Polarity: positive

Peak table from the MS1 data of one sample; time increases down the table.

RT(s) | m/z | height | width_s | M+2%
569 | 112.963 | 1.7e1 | 5 | -
569 | 147.970 | 1.3e1 | 5 | -
569 | 126.964 | 8.1e0 | 5 | -
570 | 110.017 | 5.5e1 | 7 | -
571 | 241.882 | 2.6e1 | 10 | -
571 | 128.953 | 4.5e1 | 4 | -
571 | 149.953 | 2.2e1 | 5 | -
572 | 158.002 | 3.3e1 | 4 | -
572 | 169.975 | 2.4e1 | 6 | -
573 | 142.957 | 1.1e1 | 7 | -
573 | 110.523 | 1.0e1 | 4 | -
573 | 101.515 | 6.1e0 | 4 | -
573 | 119.058 | 6.1e0 | 9 | -
574 | 100.511 | 3.6e1 | 16 | -
574 | 130.966 | 6.4e1 | 4 | -
574 | 102.106 | 3.8e0 | 4 | -
575 | 113.017 | 2.5e1 | 12 | -
575 | 141.963 | 8.4e1 | 14 | -
575 | 112.519 | 2.0e1 | 9 | -
576 | 184.988 | 5.3e1 | 3 | -
576 | 144.991 | 9.1e0 | 5 | -
576 | 149.975 | 7.2e0 | 5 | -
576 | 286.892 | 6.5e0 | 6 | -
576 | 117.937 | 7.1e0 | 5 | -
577 | 124.952 | 4.1e0 | 5 | -
578 | 144.968 | 7.1e0 | 7 | -
578 | 113.966 | 4.4e1 | 7 | -
579 | 172.979 | 2.1e1 | 4 | -
579 | 157.060 | 3.8e0 | 2 | -
579 | 169.981 | 1.9e1 | 5 | -
580 | 128.951 | 5.0e1 | 3 | -
580 | 158.007 | 2.6e1 | 8 | -
580 | 109.519 | 7.1e0 | 6 | -
581 | 100.509 | 3.6e1 | 12 | -
581 | 142.953 | 1.0e1 | 5 | -
581 | 170.973 | 6.1e0 | 5 | -
581 | 139.023 | 1.4e1 | 5 | -
581 | 242.872 | 6.1e0 | 5 | -
581 | 245.876 | 5.1e0 | 4 | -
582 | 156.979 | 3.0e1 | 6 | -
582 | 182.983 | 3.5e1 | 5 | -
582 | 100.021 | 8.1e0 | 4 | -
583 | 139.989 | 2.4e1 | 5 | -
584 | 111.519 | 2.7e1 | 8 | -
584 | 102.036 | 9.6e0 | 5 | -
584 | 101.056 | 8.1e0 | 5 | -
584 | 184.984 | 5.4e1 | 9 | -
584 | 114.966 | 9.1e0 | 4 | -
585 | 130.968 | 9.1e1 | 30 | -
586 | 142.984 | 1.6e1 | 6 | -
586 | 115.964 | 1.1e1 | 7 | -
586 | 187.956 | 7.4e0 | 4 | -
586 | 126.962 | 6.1e0 | 4 | -
587 | 172.980 | 1.7e1 | 4 | -
587 | 117.948 | 8.8e0 | 4 | -
588 | 143.964 | 2.7e1 | 11 | -
588 | 140.956 | 8.1e0 | 5 | -
589 | 159.970 | 2.3e1 | 4 | -
589 | 144.994 | 7.1e0 | 3 | -
590 | 169.968 | 1.3e1 | 6 | -
590 | 158.008 | 2.6e1 | 3 | -
590 | 102.095 | 6.1e0 | 5 | -
591 | 111.522 | 3.4e1 | 8 | -
591 | 101.070 | 1.0e1 | 7 | -
591 | 110.941 | 4.1e0 | 4 | -
591 | 112.522 | 2.1e1 | 11 | -
591 | 156.988 | 1.6e1 | 3 | -
592 | 114.971 | 9.1e0 | 4 | -
592 | 238.951 | 7.1e0 | 3 | -
592 | 124.972 | 3.0e0 | 4 | -
592 | 147.049 | 4.1e0 | 4 | -
594 | 184.980 | 4.8e1 | 4 | -
594 | 113.016 | 2.3e1 | 8 | -
594 | 130.018 | 1.0e1 | 5 | -
596 | 139.025 | 1.6e1 | 7 | -
596 | 159.964 | 2.7e1 | 4 | -
596 | 137.981 | 6.1e0 | 3 | -
598 | 139.984 | 2.0e1 | 3 | -
598 | 182.985 | 3.4e1 | 4 | -
599 | 111.978 | 1.3e1 | 8 | -
599 | 253.919 | 8.1e0 | 4 | -
600 | 145.967 | 1.0e1 | 3 | -
600 | 125.971 | 8.0e0 | 4 | -
601 | 169.971 | 1.6e1 | 6 | -
602 | 100.510 | 3.3e1 | 16 | -
602 | 140.991 | 2.2e1 | 5 | -
602 | 126.962 | 1.4e1 | 7 | -
602 | 149.956 | 1.4e1 | 4 | -
602 | 112.529 | 1.4e1 | 5 | -
602 | 110.019 | 6.5e1 | 49 | -
602 | 111.517 | 3.6e1 | 11 | -
602 | 165.072 | 7.1e0 | 5 | -
602 | 131.982 | 6.1e0 | 4 | -
603 | 158.000 | 2.3e1 | 4 | -
603 | 114.010 | 5.8e0 | 5 | -
603 | 420.828 | 3.0e0 | 4 | -
604 | 141.963 | 6.6e1 | 9 | -
605 | 182.997 | 3.0e1 | 7 | -
605 | 145.941 | 2.3e1 | 6 | -
605 | 112.519 | 2.2e1 | 4 | -
605 | 110.524 | 9.6e0 | 5 | -
605 | 160.962 | 8.1e0 | 4 | -
606 | 115.974 | 1.1e1 | 6 | -
606 | 101.010 | 6.9e0 | 3 | -
607 | 200.997 | 1.2e1 | 5 | -
607 | 236.925 | 1.2e1 | 4 | -
608 | 130.011 | 1.6e1 | 5 | -
609 | 111.520 | 3.2e1 | 8 | -
609 | 224.013 | 1.0e1 | 4 | -
609 | 110.519 | 6.7e0 | 4 | -
609 | 117.932 | 5.1e0 | 5 | -
609 | 135.109 | 4.1e0 | 11 | -
610 | 128.956 | 3.4e1 | 3 | -
610 | 157.996 | 2.6e1 | 6 | -
610 | 112.521 | 2.6e1 | 4 | -
611 | 110.016 | 4.6e1 | 5 | -
612 | 145.949 | 1.9e1 | 6 | -
612 | 111.974 | 7.3e0 | 4 | -
612 | 141.960 | 6.8e1 | 8 | -
613 | 101.067 | 1.7e1 | 9 | -
613 | 127.969 | 7.1e0 | 3 | -
613 | 126.962 | 5.9e0 | 3 | -
613 | 337.232 | 8.1e1 | 7 | -
614 | 172.976 | 1.4e1 | 6 | -
614 | 135.109 | 4.1e0 | 11 | -
615 | 113.016 | 2.5e1 | 4 | -
615 | 144.993 | 9.9e0 | 4 | -
616 | 337.241 | 7.2e1 | 10 | -
616 | 110.020 | 6.8e1 | 7 | -
616 | 140.959 | 9.1e0 | 3 | -
617 | 139.987 | 1.9e1 | 10 | -
617 | 128.959 | 4.6e1 | 6 | -
617 | 100.509 | 3.0e1 | 13 | -
617 | 165.986 | 1.7e1 | 3 | -
617 | 130.009 | 1.5e1 | 3 | -
618 | 111.977 | 1.6e1 | 5 | -
619 | 119.057 | 6.1e0 | 4 | -
619 | 130.967 | 6.5e1 | 5 | -
619 | 149.955 | 1.2e1 | 6 | -
619 | 151.950 | 5.1e0 | 3 | -
621 | 158.031 | 6.1e0 | 3 | -
622 | 153.986 | 1.5e1 | 3 | -
622 | 100.018 | 1.1e1 | 4 | -
622 | 130.005 | 9.1e0 | 5 | -
623 | 142.997 | 6.7e0 | 3 | -
623 | 111.523 | 3.7e1 | 3 | -
623 | 223.988 | 1.3e1 | 4 | -
624 | 185.988 | 9.1e0 | 4 | -
625 | 110.018 | 7.0e1 | 15 | -
625 | 102.012 | 9.1e0 | 5 | -
625 | 130.967 | 6.7e1 | 3 | -
625 | 128.957 | 3.7e1 | 8 | -
625 | 112.519 | 2.1e1 | 6 | -
625 | 259.903 | 7.1e0 | 4 | -
626 | 149.949 | 1.1e1 | 5 | -
627 | 184.990 | 6.0e1 | 5 | -
627 | 213.889 | 4.1e0 | 3 | -
627 | 111.516 | 3.0e1 | 3 | -
627 | 125.969 | 1.0e1 | 3 | -
627 | 187.975 | 8.1e0 | 5 | -
628 | 130.971 | 6.2e1 | 5 | -
628 | 159.969 | 1.7e1 | 7 | -
628 | 156.965 | 1.9e1 | 6 | -
628 | 144.993 | 1.1e1 | 3 | -
628 | 275.887 | 9.1e0 | 3 | -
629 | 113.966 | 4.4e1 | 3 | -
629 | 112.511 | 1.8e1 | 6 | -
629 | 111.976 | 1.2e1 | 5 | -
629 | 335.260 | 4.1e0 | 6 | -
629 | 111.524 | 3.6e1 | 3 | -
629 | 101.014 | 2.8e0 | 3 | -
630 | 303.884 | 1.8e1 | 6 | -
630 | 102.018 | 1.1e1 | 4 | -
630 | 184.987 | 7.2e1 | 15 | -
630 | 731.297 | 9.1e0 | 5 | -
631 | 130.969 | 4.5e1 | 5 | -
631 | 142.980 | 1.4e1 | 5 | -
632 | 159.964 | 2.2e1 | 4 | -
632 | 171.987 | 1.7e1 | 2 | -
632 | 187.956 | 1.2e1 | 3 | -
633 | 115.963 | 1.0e1 | 5 | -
633 | 337.223 | 6.1e0 | 3 | -
634 | 149.945 | 9.4e0 | 5 | -
634 | 100.013 | 7.8e0 | 4 | -
634 | 119.056 | 6.8e0 | 5 | -
634 | 117.950 | 6.1e0 | 4 | -
635 | 145.942 | 2.3e1 | 5 | -
635 | 182.986 | 3.2e1 | 4 | -
639 | 131.966 | 6.1e0 | 7 | -
639 | 139.985 | 3.1e1 | 5 | -
639 | 159.961 | 1.5e1 | 10 | -
639 | 202.983 | 4.1e0 | 5 | -
640 | 518.329 | 3.2e1 | 4 | -
640 | 258.917 | 9.1e0 | 2 | -
640 | 313.892 | 8.1e0 | 5 | -
640 | 730.262 | 8.0e0 | 5 | -
641 | 130.968 | 6.0e1 | 8 | -
641 | 111.517 | 2.5e1 | 4 | -
641 | 125.988 | 6.3e0 | 3 | -
642 | 113.965 | 4.2e1 | 5 | -
642 | 100.508 | 3.7e1 | 11 | -
643 | 143.962 | 2.5e1 | 6 | -
643 | 126.977 | 1.1e1 | 5 | -
643 | 171.988 | 1.7e1 | 7 | -
643 | 110.522 | 1.2e1 | 6 | -
644 | 130.965 | 6.0e1 | 6 | -
644 | 119.048 | 3.0e0 | 5 | -
644 | 113.025 | 1.6e1 | 3 | -
644 | 147.041 | 8.1e0 | 3 | -
645 | 112.518 | 2.4e1 | 9 | -
645 | 145.952 | 1.9e1 | 4 | -
646 | 141.963 | 7.1e1 | 11 | -
646 | 154.996 | 2.9e1 | 8 | -
647 | 147.966 | 9.1e0 | 4 | -
648 | 101.072 | 1.7e1 | 3 | -
649 | 100.511 | 3.0e1 | 4 | -
649 | 112.962 | 1.0e1 | 4 | -
650 | 110.019 | 7.1e1 | 49 | -
650 | 111.524 | 4.6e1 | 7 | -
650 | 130.965 | 5.1e1 | 8 | -
650 | 112.518 | 2.4e1 | 7 | -
650 | 145.949 | 2.3e1 | 7 | -
651 | 141.965 | 7.4e1 | 12 | -
651 | 113.970 | 4.5e1 | 4 | -
651 | 176.962 | 7.2e0 | 4 | -
651 | 113.018 | 2.3e1 | 6 | -
651 | 155.991 | 6.1e0 | 4 | -
652 | 128.952 | 3.3e1 | 4 | -
652 | 113.519 | 5.1e0 | 5 | -
653 | 101.013 | 9.1e0 | 5 | -
653 | 101.063 | 2.0e1 | 4 | -
654 | 111.521 | 4.4e1 | 6 | -
656 | 113.971 | 3.7e1 | 4 | -
656 | 110.517 | 1.0e1 | 5 | -
657 | 140.999 | 2.4e1 | 4 | -
657 | 176.972 | 7.1e0 | 6 | -
657 | 158.004 | 2.6e1 | 5 | -
657 | 114.968 | 1.3e1 | 5 | -
657 | 174.977 | 5.1e0 | 4 | -
658 | 108.017 | 4.1e0 | 6 | -
659 | 101.073 | 1.6e1 | 3 | -
659 | 144.977 | 1.3e1 | 5 | -
659 | 102.021 | 1.4e1 | 8 | -
660 | 113.961 | 3.7e1 | 4 | -
660 | 139.995 | 2.6e1 | 5 | -
660 | 101.502 | 6.1e0 | 5 | -
660 | 119.053 | 6.1e0 | 2 | -
660 | 112.515 | 2.7e1 | 8 | -
661 | 149.976 | 1.1e1 | 4 | -
661 | 284.897 | 9.1e0 | 3 | -
661 | 127.968 | 4.1e0 | 5 | -
662 | 241.891 | 4.3e1 | 6 | -
662 | 243.902 | 1.1e1 | 4 | -
662 | 100.024 | 6.1e0 | 3 | -
662 | 109.026 | 3.0e0 | 4 | -
663 | 145.953 | 1.4e1 | 5 | -
663 | 101.074 | 1.5e1 | 3 | -
663 | 112.968 | 6.1e0 | 4 | -
664 | 183.000 | 2.0e1 | 4 | -
664 | 110.523 | 1.0e1 | 4 | -
664 | 144.982 | 9.1e0 | 6 | -
664 | 113.511 | 6.1e0 | 5 | -
664 | 113.013 | 2.5e1 | 12 | -
664 | 153.978 | 1.3e1 | 4 | -
665 | 139.029 | 1.6e1 | 10 | -
665 | 141.000 | 2.7e1 | 7 | -
666 | 158.004 | 2.4e1 | 5 | -
666 | 139.984 | 2.3e1 | 4 | -
666 | 241.889 | 3.8e1 | 2 | -
666 | 127.963 | 7.1e0 | 3 | -
667 | 110.969 | 5.1e0 | 4 | -
668 | 113.965 | 4.5e1 | 10 | -
668 | 111.519 | 4.1e1 | 5 | -
669 | 130.967 | 5.9e1 | 14 | -
669 | 165.052 | 5.1e0 | 6 | -
670 | 100.009 | 1.1e1 | 6 | -
670 | 200.007 | 8.1e0 | 4 | -
670 | 102.089 | 5.1e0 | 3 | -
671 | 184.989 | 8.0e1 | 4 | -
671 | 182.983 | 5.5e1 | 7 | -
671 | 145.939 | 1.3e1 | 3 | -
671 | 185.980 | 9.1e0 | 4 | -
671 | 157.033 | 9.9e0 | 3 | -
672 | 111.975 | 1.3e1 | 5 | -
672 | 282.907 | 1.2e1 | 6 | -
672 | 174.972 | 5.1e0 | 5 | -
672 | 213.896 | 4.1e0 | 5 | -
673 | 113.014 | 2.1e1 | 4 | -
673 | 169.979 | 1.8e1 | 7 | -
673 | 151.963 | 5.2e0 | 5 | -
674 | 393.316 | 4.1e0 | 6 | -
674 | 100.508 | 3.9e1 | 16 | -
675 | 129.957 | 4.3e0 | 2 | -
675 | 137.972 | 9.8e0 | 2 | -
676 | 139.989 | 3.2e1 | 13 | -
676 | 111.977 | 7.7e0 | 4 | -
677 | 124.969 | 5.4e0 | 5 | -
677 | 111.523 | 4.2e1 | 7 | -
678 | 141.960 | 7.3e1 | 5 | -
678 | 112.522 | 2.8e1 | 4 | -
678 | 185.988 | 7.1e0 | 4 | -
678 | 102.513 | 5.1e0 | 3 | -
679 | 186.959 | 8.8e1 | 5 | -
680 | 141.965 | 7.4e1 | 7 | -
681 | 125.966 | 6.1e0 | 5 | -
682 | 146.984 | 7.6e0 | 4 | -
683 | 160.976 | 5.1e0 | 3 | -
684 | 159.965 | 1.6e1 | 5 | -
684 | 184.986 | 8.6e1 | 14 | -
684 | 143.964 | 4.6e1 | 6 | -
684 | 144.989 | 1.3e1 | 4 | -
684 | 140.954 | 1.1e1 | 5 | -
685 | 520.332 | 8.5e1 | 3 | -
685 | 241.887 | 4.1e1 | 5 | -
685 | 261.206 | 5.1e0 | 4 | -
685 | 101.078 | 1.6e1 | 6 | -
686 | 241.882 | 3.5e1 | 5 | -
686 | 101.509 | 1.0e1 | 4 | -
686 | 114.015 | 9.1e0 | 4 | -
686 | 112.514 | 2.2e1 | 3 | -
687 | 102.028 | 9.1e0 | 8 | -
687 | 282.890 | 1.3e1 | 3 | -
687 | 115.961 | 1.0e1 | 4 | -
688 | 195.987 | 1.0e1 | 6 | -
688 | 102.089 | 6.1e0 | 7 | -
688 | 127.970 | 4.9e0 | 3 | -
689 | 114.968 | 9.1e0 | 5 | -
689 | 113.968 | 3.7e1 | 8 | -
692 | 140.998 | 2.4e1 | 3 | -
692 | 102.036 | 7.5e0 | 5 | -
693 | 171.154 | 5.1e0 | 6 | -
693 | 111.596 | 5.1e0 | 6 | -
693 | 154.985 | 3.8e1 | 6 | -
693 | 100.008 | 1.1e1 | 5 | -
694 | 306.889 | 8.1e0 | 5 | -
695 | 143.961 | 3.7e1 | 9 | -
695 | 128.951 | 2.9e1 | 7 | -
695 | 101.009 | 7.1e0 | 4 | -
695 | 139.984 | 3.7e1 | 5 | -
695 | 275.871 | 7.6e0 | 4 | -
696 | 172.007 | 9.1e0 | 4 | -
697 | 115.959 | 1.2e1 | 6 | -
697 | 112.133 | 5.1e0 | 5 | -
697 | 130.969 | 4.4e1 | 6 | -
698 | 353.286 | 1.1e1 | 3 | -
698 | 149.949 | 8.1e0 | 4 | -
698 | 137.961 | 5.1e0 | 6 | -
698 | 112.966 | 3.0e0 | 4 | -
698 | 110.520 | 1.1e1 | 3 | -
698 | 160.975 | 6.1e0 | 4 | -
698 | 129.050 | 6.1e0 | 4 | -
698 | 299.905 | 6.1e0 | 7 | -
698 | 186.005 | 6.1e0 | 7 | -
699 | 101.072 | 2.9e1 | 6 | -
699 | 100.012 | 1.5e1 | 9 | -
699 | 196.990 | 3.0e0 | 5 | -
699 | 119.019 | 3.0e0 | 3 | -
700 | 102.031 | 1.4e1 | 6 | -
700 | 185.975 | 9.1e0 | 5 | -
700 | 306.877 | 7.7e0 | 3 | -
701 | 520.327 | 5.9e1 | 7 | -
701 | 241.882 | 3.2e1 | 4 | -
701 | 171.982 | 1.3e1 | 6 | -
701 | 243.873 | 1.0e1 | 4 | -
702 | 101.066 | 2.2e1 | 7 | -
702 | 272.886 | 9.1e0 | 3 | -
703 | 102.022 | 1.2e1 | 5 | -
703 | 184.986 | 9.0e1 | 6 | -
703 | 113.011 | 2.7e1 | 4 | -
704 | 153.997 | 1.5e1 | 3 | -
704 | 126.973 | 1.3e1 | 3 | -
704 | 459.321 | 7.1e0 | 4 | -
704 | 200.965 | 4.1e0 | 5 | -
704 | 100.510 | 4.9e1 | 4 | -
704 | 179.003 | 8.1e0 | 5 | -
705 | 141.966 | 8.2e1 | 4 | -
705 | 130.969 | 4.5e1 | 8 | -
705 | 146.984 | 8.3e0 | 3 | -
705 | 313.904 | 8.1e0 | 5 | -
705 | 172.008 | 8.1e0 | 4 | -
705 | 111.640 | 5.1e0 | 4 | -
706 | 125.968 | 1.1e1 | 5 | -
707 | 195.992 | 2.1e1 | 6 | -
707 | 142.953 | 5.2e0 | 5 | -
707 | 160.995 | 4.7e0 | 4 | -
707 | 143.961 | 3.9e1 | 9 | -
707 | 100.016 | 2.2e1 | 7 | -
707 | 146.972 | 9.1e0 | 4 | -
708 | 243.884 | 1.4e1 | 5 | -
709 | 159.953 | 1.3e1 | 6 | -
709 | 185.113 | 3.0e0 | 4 | -
709 | 141.957 | 6.5e1 | 4 | -
710 | 100.507 | 4.6e1 | 4 | -
710 | 113.967 | 3.9e1 | 5 | -
710 | 112.519 | 2.8e1 | 10 | -
710 | 110.019 | 7.1e1 | 35 | -
710 | 138.969 | 1.1e1 | 5 | -
711 | 154.968 | 4.1e1 | 3 | -
711 | 126.971 | 1.4e1 | 7 | -
711 | 108.032 | 8.1e0 | 5 | -
